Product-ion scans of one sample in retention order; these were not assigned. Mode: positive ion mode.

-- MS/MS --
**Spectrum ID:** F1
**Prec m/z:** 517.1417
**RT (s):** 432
# m/z|height
72.0820|6
136.0654|79
170.0638|29
348.0811|100

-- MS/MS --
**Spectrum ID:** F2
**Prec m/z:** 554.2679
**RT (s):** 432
# m/z|height
70.0667|8
86.1015|5
116.0757|5
136.0638|16
170.0601|10
181.1660|5
213.1366|27
245.0851|10
297.0686|5
310.1888|100
324.1286|5
342.1520|5
348.0785|19
363.0878|5
439.1914|5
517.2752|5
554.2725|5

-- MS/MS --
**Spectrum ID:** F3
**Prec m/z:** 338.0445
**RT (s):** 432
# m/z|height
76.9534|33
78.9810|33
81.0439|33
97.0270|33
98.0611|33
98.9930|33
101.0619|33
116.0757|67
122.0497|67
126.0724|100
128.0336|33
130.0531|33
136.0179|67
138.0282|33
146.0486|33
154.0895|33
155.0908|33
158.9491|33
164.0173|33
168.0410|33
180.0460|33
204.0399|67

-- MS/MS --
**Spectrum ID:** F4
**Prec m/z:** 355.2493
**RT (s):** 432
# m/z|height
70.0667|6
72.0832|12
81.0351|12
84.0817|100
86.1002|6
88.0238|6
95.0466|6
97.0257|6
107.0538|6
126.0235|6
127.0749|6
130.0579|6
131.0454|12
136.0867|6
137.0738|6
154.0581|6
163.0433|12
166.0249|6
167.0586|6
170.0582|6
176.0406|6
355.2468|18

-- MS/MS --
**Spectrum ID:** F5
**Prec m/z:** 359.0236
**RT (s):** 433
# m/z|height
41.9222|20
70.0655|80
72.0820|40
80.9743|20
84.0830|40
92.0711|20
98.9944|40
113.0492|20
116.0696|20
124.9546|20
129.1108|40
130.0931|40
132.0480|20
136.0670|20
136.9356|100
139.0869|20
143.0242|20
147.1154|80
156.1901|20
196.9559|60
244.1751|60
261.0844|40

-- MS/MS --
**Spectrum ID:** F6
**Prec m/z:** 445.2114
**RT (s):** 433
# m/z|height
44.0496|33
70.0655|100
73.0829|33
84.0830|67
110.0746|33
112.0548|100
120.9683|33
123.0640|33
136.0605|67
148.0715|67
169.1029|67
185.0492|67
201.0956|67
209.0935|67
219.1156|100
227.1196|67
259.0945|67
298.1572|67
316.1676|67
357.2043|67
374.1638|67
382.2043|67

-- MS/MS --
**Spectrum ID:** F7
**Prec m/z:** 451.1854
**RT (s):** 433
# m/z|height
58.0651|8
84.0443|30
87.0574|15
88.0370|15
97.0312|8
101.0690|8
126.0583|100
127.0559|8
128.0924|8
136.0638|30
138.0612|15
144.0631|15
157.0624|15
168.0719|15
186.0868|15
204.0941|47
213.0648|15
215.0551|15
230.0817|23
231.0655|42
248.0953|56
268.1254|15

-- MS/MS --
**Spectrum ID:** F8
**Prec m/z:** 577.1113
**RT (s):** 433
# m/z|height
70.0643|9
72.0808|100
74.9886|9
126.0535|9
133.0674|9
136.0785|9
139.0653|9
170.0674|9
183.1519|9
205.1596|9
215.1005|9
230.0305|19
245.0829|9
249.1124|9
250.1004|19
270.1058|9
291.0654|9
315.1838|9
332.1810|19
408.0554|28
442.0470|19
559.2333|19

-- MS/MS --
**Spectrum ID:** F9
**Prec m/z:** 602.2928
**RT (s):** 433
# m/z|height
54.9760|9
70.0667|9
97.0326|18
113.0388|9
170.0619|18
199.1215|9
201.1355|18
213.1263|18
216.0972|9
227.1112|18
248.1684|9
258.1294|9
259.0945|9
261.7411|9
277.1168|18
278.1214|9
279.0127|9
292.1669|9
325.0680|45
374.1747|100
407.2496|27
408.2457|27

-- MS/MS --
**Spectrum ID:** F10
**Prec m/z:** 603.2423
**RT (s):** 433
# m/z|height
147.0796|25
177.1574|6
204.0881|6
208.0685|6
217.1935|6
225.0909|6
248.0422|12
259.1080|12
273.1144|12
278.9305|12
309.1451|12
325.0604|12
327.1288|100
345.1480|12
374.1747|25
375.1840|12
440.9780|12
475.2605|12
491.0515|12
557.2211|12
585.2321|25
603.2415|79

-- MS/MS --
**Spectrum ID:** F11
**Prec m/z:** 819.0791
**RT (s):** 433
# m/z|height
114.9233|8
180.0950|8
204.1001|8
250.1227|8
258.2852|8
298.9779|8
309.1229|8
314.2538|8
314.7124|8
327.1389|24
354.0770|8
366.1551|8
386.4361|8
396.9832|16
415.2981|8
461.0271|8
559.0306|100
603.2484|24
603.3588|24
709.8400|16
721.0834|16
771.8093|16

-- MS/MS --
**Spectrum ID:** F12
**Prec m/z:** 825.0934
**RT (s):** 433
# m/z|height
72.0176|12
117.0057|12
128.8427|12
258.1249|12
263.0592|12
279.8255|24
283.0201|12
304.0734|12
305.0127|92
384.9733|12
392.2456|12
402.9783|12
451.1289|12
461.0573|12
467.0638|24
490.1270|12
503.0926|12
559.0638|24
565.0544|100
727.0850|24
807.2125|24
819.4166|24

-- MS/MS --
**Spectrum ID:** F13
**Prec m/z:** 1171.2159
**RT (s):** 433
# m/z|height
208.9249|33
246.7799|33
272.1723|100
273.1679|33
290.7298|33
297.1655|33
305.0176|33
428.7341|33
461.7003|33
470.2370|33
488.2434|67
489.2438|67
497.2873|67
498.3001|33
565.0444|100
568.3397|100
569.3051|33
573.1106|33
699.3761|67
911.0703|67
1131.6000|67
1134.3484|100

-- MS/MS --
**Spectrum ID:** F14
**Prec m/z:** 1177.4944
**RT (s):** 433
# m/z|height
112.0548|20
199.9592|20
201.9615|20
250.9568|20
272.1630|60
273.1772|20
275.1738|20
283.0461|20
294.8853|20
302.0647|20
324.0553|40
471.2310|20
497.3186|20
568.3397|40
1131.4818|40
1131.6331|80
1131.9309|40
1134.2158|40
1134.3625|40
1134.4951|100
1134.7792|40
1140.6429|40

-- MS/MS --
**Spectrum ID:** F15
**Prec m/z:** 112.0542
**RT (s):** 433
# m/z|height
40.0188|11
42.0351|23
42.9024|10
43.0194|11
44.0169|10
49.0097|10
52.0179|23
53.0354|10
61.9179|10
63.0153|10
64.9431|10
67.0299|45
68.0184|11
69.0469|34
70.0666|11
73.0036|10
73.9843|10
75.9200|10
83.0603|11
94.0435|23
95.0260|100
112.0562|34

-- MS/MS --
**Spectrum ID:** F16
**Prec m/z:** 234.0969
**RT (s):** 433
# m/z|height
56.0502|9
80.0499|7
83.0372|4
84.0469|11
106.0324|3
123.0593|100

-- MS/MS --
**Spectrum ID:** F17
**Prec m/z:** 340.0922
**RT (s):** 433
# m/z|height
69.0481|3
73.0865|5
76.0413|3
84.0481|5
85.0419|5
95.0342|3
97.0311|10
106.0339|3
112.0562|100
123.0593|33
130.0546|6
131.0501|8
136.0669|24
136.9306|11
155.0889|5
156.0916|5
181.0637|9
182.0692|6
196.9596|9
199.0737|6
220.9625|5
239.1001|5

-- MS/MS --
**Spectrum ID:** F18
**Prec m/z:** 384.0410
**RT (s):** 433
# m/z|height
40.0686|4
80.0537|4
97.0297|15
106.0324|4
112.0502|100
123.0593|11
131.0421|4
135.9325|4
136.0620|15
136.9405|7
156.0933|4
158.9525|4
164.0802|4
172.0247|7
176.9628|4
180.9673|4
182.0692|4
216.0887|7
252.0800|7
256.1011|7
270.0063|26
283.0151|7

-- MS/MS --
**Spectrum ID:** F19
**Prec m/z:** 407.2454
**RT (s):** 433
# m/z|height
70.0678|42
84.0469|17
97.0297|8
98.0652|8
102.0561|8
112.0547|8
116.0695|8
123.0577|8
126.0581|42
136.0604|8
147.0539|8
167.1221|17
171.1209|8
185.8739|8
195.1218|34
213.1302|90
227.0199|8
241.0970|8
254.0899|7
254.8095|7
270.0109|8
310.1860|100

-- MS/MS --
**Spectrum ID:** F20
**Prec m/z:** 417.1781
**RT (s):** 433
# m/z|height
57.0712|11
70.0678|100
73.0865|11
84.0816|11
85.1028|11
90.0553|11
107.0842|11
110.0995|11
116.0756|11
127.0874|56
155.0871|45
170.0636|45
187.0772|22
199.1154|22
213.1323|22
227.0707|22
245.0893|22
256.1303|22
284.1345|63
302.2013|22
310.1811|22
360.1451|22

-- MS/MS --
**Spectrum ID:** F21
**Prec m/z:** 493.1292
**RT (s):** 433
# m/z|height
72.0807|24
112.0562|34
170.0636|100
324.0727|8

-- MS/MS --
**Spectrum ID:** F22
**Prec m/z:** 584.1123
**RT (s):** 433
# m/z|height
97.0297|5
112.0532|100
170.0599|4
324.0626|42

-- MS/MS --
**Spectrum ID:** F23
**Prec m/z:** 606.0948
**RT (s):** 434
# m/z|height
86.1001|4
112.0517|7
134.0320|4
305.0222|4
324.0651|7
346.0543|100
444.0286|7
588.2546|4

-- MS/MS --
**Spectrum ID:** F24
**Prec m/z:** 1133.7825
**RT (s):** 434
# m/z|height
70.0713|9
86.0962|14
226.1293|9
270.1171|9
272.1674|100
273.1862|14
297.1676|9
470.2457|41
471.2458|19
488.2554|27
489.2558|19
497.2931|45
498.2871|23
568.3192|47
569.3280|23
699.3792|23
700.3682|14
1131.2161|50
1131.3390|23
1131.4998|19
1131.6462|23
1131.7739|14

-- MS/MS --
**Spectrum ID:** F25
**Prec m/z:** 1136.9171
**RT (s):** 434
# m/z|height
149.1061|30
226.1251|30
272.1721|74
389.1895|30
470.2518|60
488.2616|45
489.2589|30
497.2869|100
568.3392|45
569.3347|30
1131.1925|45
1131.3627|30
1131.4808|45
1131.6273|45
1133.3678|30
1134.0540|45
1134.2007|45
1134.3427|60
1134.5035|45
1134.6172|30
1134.9154|30
1136.9238|45

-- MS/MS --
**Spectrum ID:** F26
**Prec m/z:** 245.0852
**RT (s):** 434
# m/z|height
70.0678|67
80.0537|33
84.0533|100
86.1001|33
88.0422|67
95.0575|33
102.9710|33
106.1468|33
112.0576|67
114.0375|33
116.0180|33
136.0555|33
139.0503|33
142.0342|100
147.0318|29
151.9563|29
152.9680|29
154.0615|29
154.8474|29
156.0179|33
182.0313|67
184.0772|33

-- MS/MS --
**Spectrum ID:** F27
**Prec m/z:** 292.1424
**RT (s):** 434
# m/z|height
57.0829|33
60.0446|33
70.0666|33
72.0891|33
74.0254|33
77.8721|33
84.0829|100
97.0519|33
98.9957|33
100.0233|67
113.0222|33
114.0450|33
116.0710|67
120.0395|33
121.0285|100
128.0764|33
130.0930|100
134.0531|33
143.0460|33
145.0633|33
147.1187|67
223.9936|67

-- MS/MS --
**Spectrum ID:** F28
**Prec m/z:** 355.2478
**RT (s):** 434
# m/z|height
68.0474|5
72.0807|9
82.0655|9
84.0816|100
88.0791|5
115.0874|5
123.0562|5
130.0498|5
135.1210|5
153.0410|5
163.0413|9
181.0902|5
183.0738|5
184.0734|5
191.0968|5
200.0803|5
204.0377|30
209.1299|5
222.0501|5
223.1026|5
240.0638|5
252.1134|9

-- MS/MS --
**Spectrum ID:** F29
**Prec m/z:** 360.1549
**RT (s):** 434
# m/z|height
70.0666|100
84.0791|5
124.0090|5
134.0531|5
167.0858|5
185.1045|5
213.0974|5
263.0932|5

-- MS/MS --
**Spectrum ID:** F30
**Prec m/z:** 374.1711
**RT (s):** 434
# m/z|height
70.0666|100
130.0546|4
199.1134|39
227.1067|13
241.0948|14
259.1010|18

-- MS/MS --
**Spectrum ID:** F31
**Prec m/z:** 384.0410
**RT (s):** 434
# m/z|height
70.0713|12
72.0831|4
78.9835|4
84.0469|4
90.0447|4
95.0260|4
97.0325|12
106.0310|4
112.0517|100
113.9010|4
123.0577|19
124.9403|4
172.0229|16
180.9805|12
199.1114|12
216.1011|8
234.1087|8
241.0883|8
251.9996|12
259.1010|12
265.0000|8
269.9993|26

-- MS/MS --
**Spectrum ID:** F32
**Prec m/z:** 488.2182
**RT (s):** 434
# m/z|height
57.0723|25
70.0666|100
104.0505|25
112.0576|50
118.9733|50
130.0450|25
147.0744|25
155.1046|25
156.0828|25
195.0884|25
203.9755|25
212.1158|25
217.1353|25
227.1173|25
238.1341|25
243.1066|25
244.1046|50
259.1033|50
277.1283|50
341.1542|100
353.1596|50
470.2122|50

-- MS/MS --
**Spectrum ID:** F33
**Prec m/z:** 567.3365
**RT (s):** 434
# m/z|height
116.0756|4
129.1075|4
177.0394|6
195.1218|6
213.1282|9
225.1245|4
227.1173|4
231.0460|4
243.0562|4
258.1518|4
305.0051|4
310.1885|100
323.2181|4
337.2123|6
355.2120|19
421.0916|7
438.1196|4
438.2903|6
452.2695|4
470.2792|4
488.2834|4
567.3345|93

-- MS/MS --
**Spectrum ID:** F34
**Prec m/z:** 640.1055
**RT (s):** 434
# m/z|height
50.0353|14
97.0270|70
163.0144|14
189.2421|14
205.9008|14
209.0547|14
213.1159|14
227.0771|14
243.7403|14
274.9847|28
292.9768|14
307.0579|14
310.1860|42
323.2080|14
337.1891|14
355.2120|14
364.0575|14
370.6758|14
380.0612|14
405.0231|56
533.7630|28
567.3412|100

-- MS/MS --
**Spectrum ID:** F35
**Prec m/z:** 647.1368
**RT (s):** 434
# m/z|height
86.0910|6
97.0367|6
112.0547|65
171.1062|6
175.1261|6
198.8656|6
206.8598|6
229.1126|6
251.8725|12
273.0980|6
288.9925|6
291.1371|6
323.0767|6
324.0727|100
346.0491|31
374.1662|6
386.0436|6
387.0687|6
405.0118|6
429.0073|12
433.2004|12
435.4615|6

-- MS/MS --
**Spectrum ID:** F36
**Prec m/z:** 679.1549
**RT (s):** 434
# m/z|height
86.1053|8
112.0517|12
123.0593|8
136.0669|21
155.0696|8
203.1133|8
221.1213|17
235.0882|12
250.1024|8
316.1248|17
324.0702|12
348.0808|100
387.1599|17
415.0630|12
428.0530|48
486.2421|12
487.2343|12
500.0800|38
539.1011|28
540.0805|45
557.1012|12
662.1389|17

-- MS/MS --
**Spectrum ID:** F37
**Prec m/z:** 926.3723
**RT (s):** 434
# m/z|height
206.9063|2
228.0438|2
316.1223|2
324.0626|2
330.1730|2
348.0913|2
350.1684|2
360.4091|2
372.7051|2
387.1710|5
388.1699|2
408.4725|2
415.0544|2
455.9142|2
500.1114|2
536.3539|2
539.1044|5
540.0805|5
635.2518|9
678.9150|7
882.3899|5
926.3832|100

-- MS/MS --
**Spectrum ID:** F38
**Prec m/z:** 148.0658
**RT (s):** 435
# m/z|height
56.0513|22
57.0542|6
64.9295|6
74.0061|11
84.0469|100
85.0509|31
102.0575|6
106.9069|6

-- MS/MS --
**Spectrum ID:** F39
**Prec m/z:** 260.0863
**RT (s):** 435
# m/z|height
46.0558|4
56.0502|8
70.0666|4
71.0571|4
72.0831|4
76.0229|4
81.0742|4
83.0590|4
84.0481|17
85.0315|4
86.1001|12
97.0339|8
98.0082|4
98.9775|100
101.0011|4
104.1093|8
106.1164|8
109.0345|8
127.0098|4
130.0834|4
132.0754|4
186.0829|8

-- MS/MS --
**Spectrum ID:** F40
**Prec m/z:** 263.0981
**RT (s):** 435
# m/z|height
56.0502|4
70.0302|8
74.0266|6
84.0456|100
85.0885|8
86.1014|4
88.0422|15
102.0561|10
110.0229|4
116.0377|8
130.0546|6
134.0483|24
136.0440|4
139.0553|4
181.0637|6
182.0522|4
184.9764|4
185.9659|6
227.0665|4
235.0946|4

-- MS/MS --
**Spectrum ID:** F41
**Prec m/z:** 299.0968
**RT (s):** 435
# m/z|height
55.0176|5
84.0469|100
85.0289|5
95.0561|5
102.0589|19
112.1038|5
130.0546|35
135.8457|5
136.0604|9
136.9372|19
144.1288|5
148.0714|9
150.0652|5
150.9894|5
152.0291|9
153.0636|5
154.9332|5
162.0684|5
168.0773|9
196.0672|9
196.9577|9
214.0710|9

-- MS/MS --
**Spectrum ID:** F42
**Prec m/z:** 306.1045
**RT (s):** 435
# m/z|height
43.0184|8
70.0302|19
76.0401|11
84.0481|45
88.0396|100
102.0589|39
130.0514|71
131.0485|48
136.0440|11
148.0663|81
159.0429|11
164.0352|13
167.0549|11
177.0432|11
179.0553|11
181.0656|11
182.0503|11
185.0567|32
186.0292|13
197.0603|13
203.0733|22
217.0898|13

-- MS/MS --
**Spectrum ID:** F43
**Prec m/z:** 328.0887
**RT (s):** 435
# m/z|height
45.0344|22
57.0712|22
70.0654|33
72.0879|22
84.0456|11
88.0396|22
98.9859|22
128.0048|22
130.0530|33
131.0469|22
148.0594|22
156.0284|22
170.0563|22
177.0394|22
181.0334|22
185.0644|22
197.0603|33
199.0400|100
208.1413|22
254.1526|33
264.1383|33
285.0924|22

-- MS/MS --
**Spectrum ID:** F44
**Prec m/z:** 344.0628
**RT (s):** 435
# m/z|height
70.0690|15
72.0831|23
84.0494|8
88.0448|15
89.0565|8
95.0602|8
97.0339|15
98.9845|100
110.0509|8
111.0587|8
112.0562|8
113.0536|15
120.9713|8
123.0577|8
126.0629|8
128.0875|8
135.0884|8
136.0587|15
174.9978|23
181.9877|15
299.0409|15
327.0955|23

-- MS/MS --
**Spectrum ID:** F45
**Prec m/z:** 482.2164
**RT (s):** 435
# m/z|height
52.9229|20
65.9299|20
70.0678|20
72.9472|40
84.0443|20
98.9873|20
112.0591|20
120.9621|20
123.0577|40
124.0653|20
126.0582|100
133.0657|60
134.0369|60
168.0627|20
175.0814|20
186.0848|20
204.0959|100
223.0691|20
225.0823|20
336.1499|60
346.0569|40
362.0171|40

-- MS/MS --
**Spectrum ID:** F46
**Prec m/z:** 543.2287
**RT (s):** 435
# m/z|height
70.0713|12
86.0962|6
112.0502|6
120.9683|44
126.0550|12
129.1043|6
133.0657|6
136.0653|18
137.0704|6
140.9393|6
159.0890|6
170.0600|6
185.0452|31
186.0809|6
283.0269|100
348.0808|12
374.1663|41
380.9988|25
427.7507|12
428.0531|12
429.0539|18
499.2601|12

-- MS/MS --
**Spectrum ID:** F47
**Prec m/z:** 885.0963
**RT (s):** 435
# m/z|height
86.0988|33
109.9536|33
120.9482|33
136.0620|33
185.0452|33
283.0222|100
312.7332|33
324.0702|67
337.1271|33
374.1554|33
421.1926|33
428.0618|33
429.0568|33
430.2512|33
430.9744|33
488.6561|33
497.2838|33
526.0924|33
543.2631|33
571.3217|33
574.2479|33
625.0388|67

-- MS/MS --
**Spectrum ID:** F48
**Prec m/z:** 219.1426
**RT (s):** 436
# m/z|height
65.0405|9
70.0501|9
71.9984|9
84.0816|100
85.0328|9
88.0435|9
98.9873|17
102.0532|9
110.0627|9
112.0755|9
115.9091|7
118.9104|9
131.0646|9
133.1046|9
135.0165|7
136.9322|9
138.0594|7
139.0834|7
140.9376|7
142.0861|7
156.1074|9
173.0640|9

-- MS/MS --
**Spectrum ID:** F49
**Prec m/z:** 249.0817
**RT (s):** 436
# m/z|height
43.0203|12
70.0313|53
71.0606|8
72.0831|21
73.0877|24
74.0230|33
84.0481|8
88.0396|100
97.0422|17
98.0234|12
100.0219|8
116.0392|12
124.0403|30
126.0266|8
129.1059|8
134.0482|41
140.0414|8
143.0544|8
150.0204|21
168.0372|8
185.0605|8
189.0662|8

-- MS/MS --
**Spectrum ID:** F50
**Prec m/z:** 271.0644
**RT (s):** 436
# m/z|height
47.9091|33
52.9893|33
67.0483|33
70.0678|67
71.0156|67
72.0771|33
88.0448|33
93.0485|33
96.0438|67
107.0624|33
108.0520|33
110.0745|67
111.0675|33
123.0624|100
124.0309|33
134.0759|33
137.0457|33
144.8112|33
144.9381|33
149.0701|33
152.0741|100
254.1212|67

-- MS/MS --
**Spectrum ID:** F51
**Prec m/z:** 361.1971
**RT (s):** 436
# m/z|height
60.0555|28
70.0654|42
72.0819|28
86.0975|14
96.9647|14
112.0918|28
113.0745|14
115.0889|14
123.0608|56
127.1049|14
129.0660|14
130.0946|14
135.0508|14
136.0702|28
167.0494|28
175.1298|28
198.9508|100
278.0789|28
283.1144|28
296.0881|42
326.1556|28
361.1993|42

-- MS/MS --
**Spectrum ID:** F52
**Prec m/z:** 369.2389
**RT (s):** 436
# m/z|height
70.0654|50
72.0807|12
95.0862|12
98.0582|12
112.0546|100
113.0775|12
116.0756|25
123.0296|12
126.0597|12
129.0676|25
130.0513|12
134.0336|12
140.0846|12
142.9552|25
157.1134|50
175.1260|12
190.0433|12
195.1237|37
209.1482|25
213.1322|25
254.1705|25
369.2350|76

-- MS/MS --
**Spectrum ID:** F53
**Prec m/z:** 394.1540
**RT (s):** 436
# m/z|height
46.0663|19
50.9550|19
60.0598|19
70.0666|38
72.0903|19
74.0290|38
88.0475|38
95.0739|19
98.9887|19
112.0889|19
113.0641|19
115.0844|19
116.0362|56
134.0515|100
141.0995|19
143.1485|19
145.0515|19
146.0552|19
147.0777|19
149.8380|19
329.9866|38
342.0867|38

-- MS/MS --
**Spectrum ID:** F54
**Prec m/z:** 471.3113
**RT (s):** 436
# m/z|height
70.0654|9
72.0819|100
106.0483|9
113.0566|9
126.8578|9
129.1059|19
142.0342|19
145.0667|19
170.0672|28
182.0863|19
197.1352|19
208.0642|28
225.0928|46
256.0876|19
273.1258|28
312.0799|19
374.1743|28
387.1157|28
435.1741|19
453.1815|28
454.2711|19
471.3159|59

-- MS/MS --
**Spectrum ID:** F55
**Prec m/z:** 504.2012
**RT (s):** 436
# m/z|height
70.0713|75
84.0391|25
102.0560|50
124.8775|25
129.1043|25
132.0915|25
136.0653|75
137.0704|25
160.1508|25
175.0070|25
184.0829|25
195.1218|25
208.0642|25
213.0912|50
243.0496|50
289.1095|50
358.1263|50
389.1756|100
401.0365|50
407.2379|50
459.1667|50
487.2218|50

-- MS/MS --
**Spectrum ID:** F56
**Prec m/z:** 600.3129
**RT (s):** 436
# m/z|height
70.0642|4
112.0472|4
136.0604|8
167.0875|4
173.2175|4
184.0829|4
186.0886|8
195.1139|4
201.0914|4
202.2010|4
203.1113|8
204.0939|4
211.0385|4
247.0557|4
273.1374|4
300.1622|19
340.0933|12
397.2209|61
431.1961|12
503.2592|8
504.2149|8
600.3104|100

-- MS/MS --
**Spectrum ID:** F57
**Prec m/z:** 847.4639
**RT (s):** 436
# m/z|height
60.0544|1
86.9183|1
125.8547|1
126.0565|1
144.0495|1
185.0777|1
276.1559|1
291.2857|1
326.7041|1
397.2040|1
421.3829|1
431.2048|1
432.3496|1
484.4648|1
519.7837|1
564.9871|1
572.3029|1
587.0280|1
587.9648|1
600.3311|2
844.8541|3
847.4623|100

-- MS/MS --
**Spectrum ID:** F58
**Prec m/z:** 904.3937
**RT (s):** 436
# m/z|height
167.2038|5
179.0346|5
183.9914|5
186.0790|5
204.0899|5
225.9687|9
231.1058|5
236.7762|5
248.1349|80
250.0269|5
274.1068|9
292.1090|14
310.0870|5
312.1718|5
366.1574|14
432.6740|9
433.2121|9
451.2210|100
613.2750|42
657.2550|27
847.4542|85
904.4048|57

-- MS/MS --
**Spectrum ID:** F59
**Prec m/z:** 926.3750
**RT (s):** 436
# m/z|height
123.9667|3
133.0397|3
158.0872|3
218.7473|3
226.8611|3
248.1305|6
261.1682|3
324.0752|3
433.2208|3
451.2240|9
454.1034|3
474.5372|3
491.2286|3
613.2819|3
635.2695|16
642.3735|3
644.0594|3
657.2550|3
664.1039|3
666.1699|3
904.4006|9
926.3746|100

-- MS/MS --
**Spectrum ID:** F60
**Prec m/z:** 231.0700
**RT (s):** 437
# m/z|height
70.0702|100
84.0147|21
85.0315|21
86.0558|21
88.0422|21
88.9744|21
93.0255|21
98.0249|25
99.0642|25
109.0654|25
116.0771|25
125.0740|25
136.1670|21
141.0745|21
143.0259|21
146.0179|21
148.0886|21
149.0461|21
152.9750|21
155.0224|21
156.0407|21
168.0482|25

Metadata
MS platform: ABI Sciex 6600 TripleTOF
Sample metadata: run type: pooled QC; chromatography: Reversed phase; ACQUITY UPLC BEH Amide (100 x 2.1mm,1.7um); material: Breast cancer cells; treatment: quality control; sample source: MCF-7 cell
Project: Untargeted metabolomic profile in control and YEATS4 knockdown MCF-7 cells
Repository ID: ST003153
